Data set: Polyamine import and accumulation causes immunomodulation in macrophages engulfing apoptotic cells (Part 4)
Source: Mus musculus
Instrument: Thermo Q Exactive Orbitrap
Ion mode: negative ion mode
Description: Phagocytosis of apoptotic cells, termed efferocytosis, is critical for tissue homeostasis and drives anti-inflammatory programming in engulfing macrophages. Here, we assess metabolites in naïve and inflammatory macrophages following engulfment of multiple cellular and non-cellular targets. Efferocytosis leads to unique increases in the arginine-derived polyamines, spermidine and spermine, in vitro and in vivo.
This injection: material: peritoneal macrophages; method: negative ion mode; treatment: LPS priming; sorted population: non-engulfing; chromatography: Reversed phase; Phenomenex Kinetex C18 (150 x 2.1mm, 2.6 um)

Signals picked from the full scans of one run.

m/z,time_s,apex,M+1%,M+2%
86.023,3,6.0e5,-,-
83.024,3,2.2e6,-,-
68.013,4,5.9e5,-,-
83.023,5,2.1e6,-,-
103.013,8,1.5e6,-,-
83.023,9,2.1e6,-,-
103.013,9,1.7e6,-,-
112.984,9,1.6e6,-,-
86.023,12,6.3e5,-,-
68.013,12,6.0e5,-,-
83.023,12,2.3e6,-,-
103.013,12,1.7e6,-,-
136.890,12,2.3e5,-,-
116.927,16,3.6e6,-,-
103.013,16,1.7e6,-,-
86.023,16,6.5e5,-,-
68.013,16,6.1e5,-,-
103.013,18,1.7e6,-,-
112.984,19,1.6e6,-,-
83.024,20,1.7e6,-,-
83.023,21,2.0e6,-,-
103.013,21,1.6e6,-,-
83.023,23,2.1e6,-,-
83.023,23,2.0e6,-,-
103.013,23,1.7e6,-,-
112.984,23,1.6e6,-,-
68.013,23,5.4e5,-,-
83.024,25,1.9e6,-,-
124.050,26,2.5e5,-,-
164.010,31,6.8e6,-,-
344.005,31,2.0e6,6,-
171.498,31,1.2e6,11,-
348.001,31,9.8e5,-,-
368.985,31,5.3e5,-,-
342.998,31,3.2e5,-,-
173.496,31,2.1e5,-,-
370.980,31,1.8e5,14,12
347.003,31,8.2e6,-,-
172.997,31,7.0e6,-,-
348.998,31,3.2e6,12,14
